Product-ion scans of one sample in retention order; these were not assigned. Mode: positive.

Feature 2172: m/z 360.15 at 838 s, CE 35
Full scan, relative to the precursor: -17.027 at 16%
Product m/z | Intensity
163.063 | 3
289.036 | 4
324.875 | 100
341.378 | 4
342.239 | 9
342.968 | 11

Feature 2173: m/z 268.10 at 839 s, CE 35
Product m/z | Intensity
136.042 | 100

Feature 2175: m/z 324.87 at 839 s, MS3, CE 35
Product m/z | Intensity
126.916 | 39
163.038 | 100
204.458 | 6
271.294 | 46
277.750 | 22
289.172 | 86
307.265 | 6

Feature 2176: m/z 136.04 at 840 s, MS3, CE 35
Product m/z | Intensity
136.178 | 100

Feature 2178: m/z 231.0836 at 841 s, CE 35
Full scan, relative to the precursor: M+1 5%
Product m/z | Intensity
80.986 | 2
128.939 | 4
155.094 | 2
184.972 | 100
186.842 | 3
190.017 | 2
198.862 | 3
212.975 | 8
214.167 | 5
222.026 | 9

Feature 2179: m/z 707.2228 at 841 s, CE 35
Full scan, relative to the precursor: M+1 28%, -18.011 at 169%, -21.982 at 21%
Product m/z | Intensity
347.225 | 6
365.143 | 100
372.066 | 6
393.137 | 3
499.335 | 3
507.569 | 6
517.340 | 7
597.724 | 10
638.282 | 30
661.429 | 8
677.475 | 6
689.646 | 30
694.856 | 23
696.558 | 15

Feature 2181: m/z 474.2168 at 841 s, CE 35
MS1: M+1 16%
Product m/z | Intensity
167.115 | 8
201.019 | 8
237.250 | 9
266.126 | 12
276.983 | 13
293.085 | 38
298.232 | 7
306.166 | 9
306.871 | 19
312.211 | 23
313.275 | 13
323.341 | 18
324.937 | 100
342.902 | 79
345.225 | 22
352.202 | 20
362.728 | 15
403.451 | 14
418.022 | 9
423.778 | 10
428.020 | 42
444.492 | 8
446.545 | 16
456.183 | 47
457.377 | 9
462.020 | 19
462.970 | 9
464.657 | 12

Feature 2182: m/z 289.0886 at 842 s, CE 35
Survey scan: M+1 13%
Product m/z | Intensity
170.983 | 9
188.993 | 100
198.898 | 3
203.085 | 3
229.025 | 2
231.143 | 9
257.080 | 2
271.039 | 37
279.993 | 13

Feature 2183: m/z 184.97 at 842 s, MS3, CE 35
Product m/z | Intensity
53.602 | 100

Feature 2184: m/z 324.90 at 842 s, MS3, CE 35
Product m/z | Intensity
126.921 | 11
144.813 | 60
162.749 | 68
202.991 | 11
241.053 | 16
252.679 | 58
270.707 | 9
279.201 | 49
288.902 | 100

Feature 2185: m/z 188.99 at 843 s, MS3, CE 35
Product m/z | Intensity
146.921 | 100

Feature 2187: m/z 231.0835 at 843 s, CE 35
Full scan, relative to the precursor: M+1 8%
Product m/z | Intensity
140.923 | 3
142.931 | 2
143.836 | 3
167.064 | 3
171.104 | 3
182.977 | 6
185.055 | 100
213.088 | 24

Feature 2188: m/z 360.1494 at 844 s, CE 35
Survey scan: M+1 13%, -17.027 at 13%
Product m/z | Intensity
162.991 | 3
288.816 | 4
324.936 | 100
342.009 | 12
342.884 | 9

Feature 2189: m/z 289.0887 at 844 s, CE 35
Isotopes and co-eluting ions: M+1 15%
Product m/z | Intensity
171.098 | 6
189.085 | 100
231.154 | 4
242.957 | 2
252.949 | 2
270.105 | 2
271.070 | 36
280.045 | 12

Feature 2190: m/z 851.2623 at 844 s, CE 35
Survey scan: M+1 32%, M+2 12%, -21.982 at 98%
Product m/z | Intensity
347.159 | 12
365.281 | 3
393.333 | 2
509.255 | 23
527.313 | 42
671.389 | 46
672.644 | 2
689.308 | 100
690.275 | 4
761.116 | 3
791.406 | 53
792.462 | 11
833.417 | 6

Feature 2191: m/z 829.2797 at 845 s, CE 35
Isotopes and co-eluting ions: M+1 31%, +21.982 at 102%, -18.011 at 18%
Product m/z | Intensity
309.916 | 14
365.176 | 15
381.673 | 17
487.135 | 46
538.988 | 17
555.258 | 40
584.840 | 12
651.720 | 14
665.709 | 22
667.254 | 24
683.123 | 21
728.897 | 13
739.172 | 15
767.164 | 26
787.606 | 36
802.914 | 100
804.625 | 73
810.497 | 16
811.486 | 84
814.585 | 23
817.635 | 82

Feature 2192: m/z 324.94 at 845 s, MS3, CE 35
Product m/z | Intensity
126.850 | 14
145.136 | 17
162.740 | 100
198.882 | 5
247.146 | 5
258.324 | 16
270.891 | 44
286.609 | 8
289.045 | 92

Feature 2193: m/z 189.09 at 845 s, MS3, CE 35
Product m/z | Intensity
152.894 | 100

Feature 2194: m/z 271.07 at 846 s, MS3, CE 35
Product m/z | Intensity
109.194 | 30
113.123 | 19
126.626 | 10
141.004 | 22
145.199 | 15
187.150 | 26
193.145 | 31
197.093 | 19
213.269 | 30
243.079 | 100
253.085 | 52

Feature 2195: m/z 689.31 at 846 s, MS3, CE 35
Product m/z | Intensity
347.201 | 21
365.185 | 4
407.334 | 3
509.333 | 30
527.196 | 100
528.275 | 6
545.705 | 2
569.583 | 3
629.293 | 33
630.551 | 2
671.171 | 3

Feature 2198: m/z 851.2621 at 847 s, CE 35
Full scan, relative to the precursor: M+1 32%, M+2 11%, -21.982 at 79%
Product m/z | Intensity
347.144 | 5
365.103 | 5
509.165 | 24
527.296 | 30
528.330 | 2
629.629 | 2
671.295 | 39
672.426 | 5
689.246 | 100
690.339 | 5
731.372 | 6
791.337 | 43
792.455 | 4
833.226 | 4

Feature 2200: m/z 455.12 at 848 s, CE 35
Product m/z | Intensity
275.035 | 2
293.149 | 100
294.072 | 7
335.325 | 3
355.107 | 7
409.008 | 6

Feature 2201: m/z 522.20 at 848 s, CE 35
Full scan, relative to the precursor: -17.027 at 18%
Product m/z | Intensity
178.980 | 12
283.944 | 8
289.216 | 7
306.025 | 4
319.885 | 3
325.029 | 50
342.360 | 17
343.025 | 8
355.418 | 6
365.081 | 5
366.221 | 21
377.343 | 9
385.795 | 5
388.330 | 4
392.367 | 5
432.355 | 8
433.402 | 3
475.985 | 8
480.354 | 7
485.321 | 11
486.400 | 100
487.027 | 82
492.202 | 4
503.291 | 44
504.396 | 78
505.122 | 15
509.813 | 7
513.516 | 3

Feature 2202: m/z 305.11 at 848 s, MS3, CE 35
Product m/z | Intensity
142.952 | 6
185.130 | 2
245.089 | 100
275.074 | 10
287.229 | 13

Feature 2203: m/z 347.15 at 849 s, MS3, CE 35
Product m/z | Intensity
108.097 | 26
125.129 | 6
184.979 | 100
203.075 | 41
231.077 | 11
245.471 | 5
281.218 | 5
287.060 | 56
299.224 | 5
301.041 | 14
317.217 | 90
318.760 | 4
329.357 | 53

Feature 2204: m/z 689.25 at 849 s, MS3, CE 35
Product m/z | Intensity
347.143 | 16
365.388 | 13
509.306 | 56
527.341 | 100
528.251 | 3
599.324 | 3
629.375 | 47
630.159 | 3
671.526 | 5
672.888 | 2

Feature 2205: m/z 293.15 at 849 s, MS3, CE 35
Product m/z | Intensity
232.702 | 16
275.195 | 100
289.236 | 7

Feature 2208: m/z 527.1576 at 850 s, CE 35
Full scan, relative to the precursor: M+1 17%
Product m/z | Intensity
347.200 | 44
348.194 | 2
365.169 | 100
437.251 | 2
467.318 | 25
468.288 | 4
509.223 | 12

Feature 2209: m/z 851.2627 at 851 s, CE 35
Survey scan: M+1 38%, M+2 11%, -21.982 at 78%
Product m/z | Intensity
347.156 | 6
365.261 | 3
509.203 | 33
527.268 | 46
528.164 | 2
629.423 | 3
671.369 | 50
672.438 | 3
689.336 | 100
690.225 | 6
731.331 | 3
791.349 | 56
792.349 | 6
833.475 | 4

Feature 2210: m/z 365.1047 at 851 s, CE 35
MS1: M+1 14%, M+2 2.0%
Product m/z | Intensity
185.126 | 11
186.157 | 16
203.017 | 52
204.140 | 48
246.299 | 6
253.150 | 2
274.917 | 12
276.062 | 16
284.987 | 2
299.674 | 3
300.704 | 2
305.136 | 66
306.097 | 100
317.216 | 3
318.147 | 10
322.164 | 16
330.096 | 11
347.263 | 30
348.186 | 87
356.845 | 7

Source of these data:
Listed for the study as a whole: food metagenome, blank sample
Acquired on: LTQ-FT (Thermo Fisher Scientific)
This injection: organism: food metagenome; food: Bread
Dataset: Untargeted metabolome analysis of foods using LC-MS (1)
